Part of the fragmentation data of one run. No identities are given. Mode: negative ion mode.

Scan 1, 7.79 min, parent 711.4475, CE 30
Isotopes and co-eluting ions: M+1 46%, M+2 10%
104.241 <69>
225.521 <98>
253.662 <73>
306.622 <96>
353.039 <100>
356.785 <95>

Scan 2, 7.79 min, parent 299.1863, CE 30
59.014 <55>
87.009 <52>
99.044 <25>
217.005 <37>
266.153 <23>
299.189 <100>

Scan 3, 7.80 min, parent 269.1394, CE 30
72.993 <100>

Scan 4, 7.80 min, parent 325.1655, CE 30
281.251 <100>

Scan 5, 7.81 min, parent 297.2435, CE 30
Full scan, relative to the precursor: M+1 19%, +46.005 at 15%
59.014 <5>
297.243 <100>

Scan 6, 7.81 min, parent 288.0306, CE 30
59.014 <100>
185.963 <4>
203.972 <13>
227.974 <15>
228.981 <5>

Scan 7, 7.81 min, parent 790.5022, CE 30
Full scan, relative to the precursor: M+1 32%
168.008 <7>
257.228 <19>
277.217 <21>
278.222 <16>
279.231 <10>
281.249 <68>
301.217 <100>
302.220 <10>
303.233 <15>
304.239 <22>
305.243 <12>
506.293 <6>
762.884 <6>
790.505 <28>

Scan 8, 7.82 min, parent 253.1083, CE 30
87.009 <13>
104.038 <14>
171.104 <25>
209.155 <100>

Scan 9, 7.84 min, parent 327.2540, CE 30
59.014 <29>
68.932 <13>
75.907 <14>
87.009 <16>
113.061 <19>
214.097 <13>
241.859 <14>
280.851 <15>
327.258 <100>

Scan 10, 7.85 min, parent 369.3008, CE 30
54.367 <19>
59.014 <44>
67.802 <20>
67.807 <17>
77.525 <18>
255.899 <21>
366.485 <18>
369.305 <100>

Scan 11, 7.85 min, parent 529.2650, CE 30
59.014 <100>
73.039 <42>
105.911 <49>
336.684 <43>
398.925 <47>

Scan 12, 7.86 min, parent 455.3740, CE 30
59.014 <26>
75.009 <100>
275.846 <11>
379.360 <50>

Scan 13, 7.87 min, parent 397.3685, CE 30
59.014 <9>
59.081 <9>
171.954 <9>
351.363 <14>
354.905 <12>
397.373 <100>

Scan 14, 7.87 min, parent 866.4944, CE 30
150.928 <17>
279.233 <75>
280.235 <100>
281.238 <83>
282.246 <33>
301.219 <50>
302.220 <21>
303.230 <30>
305.238 <19>
407.446 <17>
467.895 <16>
791.536 <27>

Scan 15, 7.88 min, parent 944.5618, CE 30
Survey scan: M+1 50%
141.017 <100>
279.234 <10>

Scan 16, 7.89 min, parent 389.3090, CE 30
57.035 <7>
58.679 <6>
59.014 <100>
87.009 <9>
136.608 <5>
274.617 <5>

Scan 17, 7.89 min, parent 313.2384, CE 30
59.014 <100>
87.009 <23>
91.022 <30>
255.197 <37>
313.236 <93>

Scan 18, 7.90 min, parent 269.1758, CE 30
53.980 <47>
88.926 <45>
269.176 <100>

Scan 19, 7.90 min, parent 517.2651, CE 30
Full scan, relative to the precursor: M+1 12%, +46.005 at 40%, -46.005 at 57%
59.014 <100>
95.051 <42>
97.066 <43>
214.935 <39>
214.961 <35>
441.907 <36>

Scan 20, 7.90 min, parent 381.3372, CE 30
58.174 <9>
77.714 <10>
79.163 <10>
123.171 <10>
231.706 <10>
288.556 <11>
381.340 <100>

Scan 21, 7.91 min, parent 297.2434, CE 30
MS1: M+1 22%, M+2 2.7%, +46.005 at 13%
297.173 <5>
297.207 <8>
297.244 <100>
297.281 <22>

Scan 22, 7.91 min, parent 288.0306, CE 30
59.014 <100>
185.964 <6>
203.972 <11>
227.973 <11>
228.980 <3>

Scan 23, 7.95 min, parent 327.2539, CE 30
59.014 <56>
113.061 <16>
327.258 <100>

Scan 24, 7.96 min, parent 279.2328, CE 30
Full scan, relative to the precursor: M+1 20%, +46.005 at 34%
125.257 <9>
279.233 <100>

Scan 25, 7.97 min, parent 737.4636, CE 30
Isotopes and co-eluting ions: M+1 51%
106.750 <87>
115.627 <100>
238.088 <91>
292.453 <89>

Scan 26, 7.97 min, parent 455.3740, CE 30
59.014 <100>
75.009 <29>
215.028 <24>
225.232 <22>

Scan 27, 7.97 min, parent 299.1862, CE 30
59.014 <97>
65.941 <34>
87.009 <48>
140.864 <37>
160.993 <37>
222.196 <38>
299.189 <100>

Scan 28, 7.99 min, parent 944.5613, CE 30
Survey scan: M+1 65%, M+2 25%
141.017 <100>
356.801 <5>
495.137 <5>
507.251 <4>
524.732 <4>
716.478 <4>
917.427 <5>

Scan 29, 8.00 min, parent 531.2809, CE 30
59.014 <100>
74.069 <45>
132.943 <45>
186.108 <50>
423.914 <50>

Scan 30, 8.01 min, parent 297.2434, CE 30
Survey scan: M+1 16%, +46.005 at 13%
72.051 <4>
297.244 <100>

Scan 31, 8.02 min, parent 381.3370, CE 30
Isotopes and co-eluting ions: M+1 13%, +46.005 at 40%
156.193 <13>
202.248 <12>
238.238 <13>
279.064 <13>
381.340 <100>

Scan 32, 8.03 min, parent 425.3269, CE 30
104.415 <34>
121.259 <34>
425.329 <100>

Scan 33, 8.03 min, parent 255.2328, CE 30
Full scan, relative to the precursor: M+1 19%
87.008 <1>
255.232 <100>

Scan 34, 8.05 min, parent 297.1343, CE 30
187.780 <88>
297.134 <100>

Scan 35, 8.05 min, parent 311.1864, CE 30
223.208 <100>

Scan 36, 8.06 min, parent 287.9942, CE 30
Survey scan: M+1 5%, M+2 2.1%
59.014 <100>
185.963 <5>
203.973 <11>
227.973 <16>

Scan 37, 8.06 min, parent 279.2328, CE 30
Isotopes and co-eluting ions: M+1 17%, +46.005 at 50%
102.977 <10>
149.152 <8>
273.284 <9>
279.233 <100>

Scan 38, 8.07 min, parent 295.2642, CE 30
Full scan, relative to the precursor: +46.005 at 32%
86.451 <15>
295.265 <100>

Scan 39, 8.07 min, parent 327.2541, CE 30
57.904 <20>
59.014 <43>
246.278 <20>
308.349 <22>
309.245 <25>
327.256 <100>

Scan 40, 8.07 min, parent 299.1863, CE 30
59.014 <78>
87.009 <95>
140.886 <39>
299.189 <100>

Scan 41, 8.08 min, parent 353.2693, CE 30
54.035 <51>
72.923 <49>
77.925 <49>
168.990 <46>
353.266 <100>

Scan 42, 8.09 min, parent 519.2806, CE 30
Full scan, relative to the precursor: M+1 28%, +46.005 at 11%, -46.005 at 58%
59.014 <100>
67.901 <32>
97.066 <39>
99.045 <37>
102.019 <33>
105.851 <37>
147.836 <29>
223.143 <31>
372.088 <39>
470.152 <31>

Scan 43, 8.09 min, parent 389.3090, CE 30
59.014 <100>
76.976 <6>
78.000 <7>
273.850 <7>

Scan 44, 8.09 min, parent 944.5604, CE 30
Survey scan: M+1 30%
103.675 <9>
141.017 <100>

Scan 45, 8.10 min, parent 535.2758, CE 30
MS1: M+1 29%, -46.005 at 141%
59.014 <100>
97.066 <60>
103.119 <61>
174.819 <60>
464.235 <55>

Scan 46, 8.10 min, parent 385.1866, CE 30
59.014 <100>
97.066 <56>
117.159 <49>
281.212 <54>

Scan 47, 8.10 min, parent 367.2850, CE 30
184.134 <44>
187.331 <41>
331.487 <44>
367.283 <100>

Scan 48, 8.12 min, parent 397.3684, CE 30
59.014 <11>
82.887 <5>
148.931 <5>
173.097 <5>
351.363 <12>
385.442 <5>
397.372 <100>

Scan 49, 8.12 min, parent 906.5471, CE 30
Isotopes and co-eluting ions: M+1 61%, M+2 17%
100.942 <5>
141.017 <100>
209.984 <5>
301.215 <5>
373.399 <5>
498.836 <4>
872.160 <5>

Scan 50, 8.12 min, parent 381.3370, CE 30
59.014 <11>
145.073 <11>
350.921 <11>
381.342 <100>

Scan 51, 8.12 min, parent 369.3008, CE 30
51.040 <50>
59.014 <100>
291.144 <51>

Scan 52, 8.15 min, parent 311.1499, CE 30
311.201 <1>
311.221 <1>
311.296 <100>
311.369 <1>

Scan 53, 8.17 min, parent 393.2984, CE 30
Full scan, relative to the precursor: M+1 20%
59.014 <14>
167.180 <4>
270.032 <4>
311.296 <100>
393.296 <24>

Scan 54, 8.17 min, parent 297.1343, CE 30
59.014 <100>

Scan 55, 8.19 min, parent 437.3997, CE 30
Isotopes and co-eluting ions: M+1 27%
57.035 <1>
101.874 <1>
130.881 <1>
243.251 <1>
406.832 <1>
437.401 <100>

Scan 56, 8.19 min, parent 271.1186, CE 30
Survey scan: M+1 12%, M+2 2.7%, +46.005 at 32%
59.014 <42>
60.935 <24>
87.008 <27>
91.012 <18>
183.102 <26>
227.130 <23>
271.121 <100>

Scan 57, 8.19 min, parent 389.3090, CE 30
59.014 <100>
68.163 <6>
87.009 <7>
102.683 <6>
243.478 <7>

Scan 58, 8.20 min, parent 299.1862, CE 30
59.014 <77>
87.009 <49>
213.122 <38>
299.189 <100>

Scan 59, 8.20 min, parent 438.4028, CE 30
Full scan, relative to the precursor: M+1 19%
98.130 <1>
125.930 <2>
179.131 <2>
225.224 <2>
438.404 <100>

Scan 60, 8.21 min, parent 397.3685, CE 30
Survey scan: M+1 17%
103.968 <4>
151.975 <4>
351.362 <11>
397.372 <100>

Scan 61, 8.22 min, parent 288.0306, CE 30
59.014 <100>
185.963 <6>
203.973 <11>
227.973 <13>
228.980 <4>

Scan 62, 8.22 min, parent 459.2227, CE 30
59.014 <100>
148.828 <29>
290.194 <31>
300.057 <33>

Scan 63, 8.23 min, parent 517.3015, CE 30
59.014 <100>
80.879 <29>
87.009 <31>
104.907 <27>
321.696 <27>
431.461 <26>

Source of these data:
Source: Caenorhabditis elegans
Acquired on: Thermo Orbitrap ID-X Tribrid
Preparation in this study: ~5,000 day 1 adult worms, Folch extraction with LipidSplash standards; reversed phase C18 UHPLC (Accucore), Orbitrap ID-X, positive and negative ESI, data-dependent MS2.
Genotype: wild type
Method: negative mode lipidomics, C18
Medium: NGM plates with OP50, 51 mM NaCl
Material: whole worms (day 1 adults)
Time: day 1 adult
Project: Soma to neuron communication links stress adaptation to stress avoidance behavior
